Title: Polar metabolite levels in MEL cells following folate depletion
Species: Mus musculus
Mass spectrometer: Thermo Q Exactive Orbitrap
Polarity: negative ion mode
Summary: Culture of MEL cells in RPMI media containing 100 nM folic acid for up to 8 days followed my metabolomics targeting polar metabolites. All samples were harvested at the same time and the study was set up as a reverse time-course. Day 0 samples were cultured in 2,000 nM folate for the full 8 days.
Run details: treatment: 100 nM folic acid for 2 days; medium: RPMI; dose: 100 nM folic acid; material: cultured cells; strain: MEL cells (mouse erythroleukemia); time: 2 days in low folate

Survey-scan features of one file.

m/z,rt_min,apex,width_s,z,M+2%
567.358,1.62,1.0e5,9,-,-
804.489,1.62,1.0e5,9,-,-
847.551,1.62,9.3e4,13,-,-
830.503,1.62,8.9e4,7,-,-
878.505,1.62,7.9e4,6,1,-
693.477,1.62,6.9e4,9,-,-
859.542,1.64,5.7e5,11,1,-
758.505,1.64,5.4e5,13,1,-
881.526,1.64,5.1e5,11,1,-
784.520,1.64,5.1e5,13,1,-
719.493,1.64,4.2e5,11,-,-
448.243,1.64,2.8e5,7,2,-
393.375,1.64,2.6e5,10,-,-
797.540,1.64,2.3e5,10,1,-
480.762,1.64,2.1e5,9,2,-
743.492,1.64,2.1e5,10,1,-
353.344,1.64,1.7e5,11,-,-
501.767,1.64,1.5e5,9,2,-
395.249,1.64,1.3e5,9,-,-
756.491,1.64,9.9e4,9,-,-
499.381,1.64,9.4e4,9,-,-
871.541,1.64,9.4e4,9,-,-
735.488,1.64,8.3e4,7,-,-
799.555,1.64,8.3e4,10,-,-
466.746,1.64,7.6e4,6,-,-
313.079,1.66,6.0e5,13,-,-
810.537,1.66,5.6e5,13,1,-
911.571,1.66,4.6e5,13,1,21
307.196,1.66,3.4e5,11,-,-
892.578,1.66,3.4e5,9,1,-
720.499,1.66,3.3e5,11,1,-
337.312,1.66,2.8e5,10,-,-
534.491,1.66,2.6e5,13,1,-
894.593,1.66,2.4e5,10,1,-
673.486,1.66,2.4e5,23,1,-
488.759,1.66,2.3e5,14,2,-
363.328,1.66,2.2e5,10,-,-
830.597,1.66,2.1e5,16,1,-
671.469,1.66,2.0e5,17,1,-
351.222,1.66,1.7e5,17,-,-
337.207,1.66,1.5e5,14,-,-
699.500,1.66,1.5e5,16,1,-
689.479,1.66,1.4e5,13,1,-
487.752,1.66,1.4e5,13,-,-
351.328,1.66,1.4e5,9,-,-
381.233,1.66,1.3e5,11,-,-
474.743,1.66,1.3e5,11,-,-
314.079,1.66,1.2e5,11,-,-
421.228,1.66,1.2e5,13,-,-
461.365,1.66,1.1e5,9,-,-
831.508,1.66,1.1e5,9,-,-
826.565,1.66,1.1e5,11,-,-
697.485,1.66,1.1e5,11,-,-
814.529,1.66,1.0e5,9,-,-
663.464,1.66,1.0e5,11,-,-
425.259,1.66,1.0e5,6,-,-
852.584,1.66,9.5e4,9,-,-
439.275,1.66,9.2e4,7,-,-
712.497,1.66,9.1e4,7,-,-
864.547,1.66,8.4e4,7,-,-
704.457,1.66,8.3e4,7,-,-
617.423,1.66,8.1e4,9,-,-
445.370,1.66,7.6e4,6,-,-
730.473,1.66,7.5e4,7,-,-
83.061,1.66,7.4e4,9,-,-
83.059,1.66,5.4e4,7,-,-
536.506,1.69,5.8e5,17,1,-
868.578,1.69,5.1e5,11,1,-
786.537,1.69,5.0e5,13,1,69
736.499,1.69,4.6e5,13,1,-
842.563,1.69,4.4e5,13,1,-
804.583,1.69,4.3e5,16,1,-
816.546,1.69,4.2e5,13,1,-
722.519,1.69,3.9e5,13,1,-
309.281,1.69,3.8e5,11,1,-
273.128,1.69,3.7e5,10,2,-
866.563,1.69,3.6e5,13,1,-
806.561,1.69,3.1e5,16,1,-
840.548,1.69,2.9e5,11,1,-
832.576,1.69,2.6e5,14,1,-
714.513,1.69,2.5e5,11,1,-
279.164,1.69,2.3e5,11,-,-
724.534,1.69,2.2e5,11,-,-
555.276,1.69,2.0e5,11,-,-
742.544,1.69,1.9e5,11,1,-
804.546,1.69,1.9e5,11,-,-
645.454,1.69,1.9e5,20,1,-
716.528,1.69,1.8e5,10,-,-
750.550,1.69,1.8e5,14,1,72
307.265,1.69,1.7e5,13,-,-
828.581,1.69,1.6e5,13,1,-
700.534,1.69,1.6e5,14,-,-
688.499,1.69,1.5e5,16,-,-
353.202,1.69,1.5e5,16,-,-
417.360,1.69,1.4e5,10,-,-
305.216,1.69,1.3e5,10,-,-
854.599,1.69,1.2e5,14,1,-
323.191,1.69,1.2e5,13,-,-
661.448,1.69,1.2e5,9,-,-
698.519,1.69,1.1e5,14,-,-
802.568,1.69,1.1e5,14,-,-
562.524,1.69,1.1e5,14,-,-
166.041,1.69,9.9e4,10,-,-
397.228,1.69,9.8e4,16,-,-
88.063,1.69,9.5e4,13,-,-
395.391,1.69,8.8e4,11,-,-
91.178,1.69,8.5e4,10,-,-
522.491,1.69,8.4e4,9,-,-
90.954,1.69,8.2e4,7,-,-
88.062,1.69,7.2e4,9,-,-
619.438,1.69,6.1e4,7,-,-
832.613,1.71,3.1e5,16,1,26
279.234,1.71,3.0e5,17,-,-
483.275,1.71,2.9e5,13,1,-
870.594,1.71,2.7e5,11,1,-
509.290,1.71,2.1e5,13,-,-
778.531,1.71,1.9e5,13,1,-
327.234,1.71,1.9e5,11,-,-
415.344,1.71,1.7e5,13,-,-
329.307,1.71,1.5e5,13,-,-
335.191,1.71,1.4e5,10,-,-
508.475,1.71,1.4e5,14,-,-
239.239,1.71,1.4e5,13,-,-
305.249,1.71,1.4e5,9,-,-
511.306,1.71,1.3e5,11,-,-
315.076,1.71,1.1e5,11,-,-
436.245,1.71,1.1e5,14,-,-
435.960,1.71,1.1e5,9,-,-
618.587,1.71,1.0e5,20,-,-
872.608,1.71,9.1e4,10,-,-
394.379,1.71,7.9e4,6,-,-
267.234,1.73,3.2e5,14,-,-
644.603,1.73,3.1e5,19,1,-
307.160,1.73,2.9e5,10,-,-
291.201,1.73,2.2e5,13,-,-
303.234,1.73,2.1e5,13,-,-
763.568,1.73,1.6e5,37,-,-
313.276,1.73,1.6e5,14,-,-
329.250,1.73,1.3e5,10,-,-
295.265,1.73,1.1e5,11,-,-
277.185,1.76,3.2e5,11,-,-
295.229,1.76,1.2e5,10,-,-
359.282,1.76,1.0e5,16,-,-
327.292,1.76,8.8e4,9,-,-
321.175,1.76,8.5e4,9,-,-
619.591,1.76,8.5e4,10,-,-
571.168,1.76,8.1e4,11,-,-
506.290,1.76,7.2e4,14,-,-
297.244,1.78,3.7e5,13,1,-
646.618,1.78,2.4e5,19,1,-
343.171,1.78,1.7e5,16,-,-
218.987,1.78,1.4e5,11,-,-
390.241,1.78,1.3e5,13,-,-
568.271,1.78,1.3e5,16,-,-
623.325,1.78,1.1e5,16,-,-
301.218,1.78,9.5e4,11,-,-
220.179,1.78,9.4e4,17,-,-
325.149,1.78,9.0e4,7,-,-
447.136,1.78,8.4e4,7,-,-
341.181,1.78,7.9e4,11,-,-
388.157,1.81,3.2e5,19,1,-
213.187,1.81,3.1e5,11,-,-
280.953,1.81,2.8e5,7,-,-
240.059,1.81,2.4e5,11,-,-
481.247,1.81,1.9e5,26,-,-
225.187,1.81,1.8e5,14,-,-
235.171,1.81,1.2e5,17,-,-
234.065,1.81,9.3e4,9,-,-
480.240,1.81,9.3e4,16,2,-
271.229,1.83,5.5e5,11,1,-
524.301,1.83,3.8e5,16,1,-
223.029,1.83,3.7e5,14,-,-
236.106,1.83,3.0e5,10,-,-
619.293,1.83,2.9e5,16,1,-
269.213,1.83,2.7e5,16,-,-
239.130,1.83,2.6e5,11,-,-
241.057,1.83,2.2e5,10,-,-
248.081,1.83,1.8e5,13,-,-
528.275,1.83,1.7e5,13,-,-
470.256,1.83,1.6e5,21,-,-
299.203,1.83,1.5e5,11,-,-
313.239,1.83,1.3e5,16,-,-
643.293,1.83,1.3e5,16,-,-
287.260,1.83,1.3e5,16,-,-
570.381,1.83,1.2e5,20,-,-
645.308,1.83,1.1e5,16,-,-
235.134,1.83,1.0e5,16,-,-
220.147,1.83,1.0e5,11,-,-
628.330,1.83,9.5e4,14,-,-
526.259,1.83,9.4e4,11,-,-
285.244,1.83,9.2e4,13,-,-
361.298,1.83,8.6e4,11,-,-
569.368,1.83,8.3e4,22,-,-
301.276,1.83,8.2e4,19,-,-
311.127,1.83,7.6e4,7,-,-
207.140,1.83,7.1e4,17,-,-
301.167,1.83,6.9e4,11,-,-
241.073,1.83,6.6e4,10,-,-
478.296,1.85,5.5e5,17,-,-
309.172,1.85,5.3e5,11,1,-
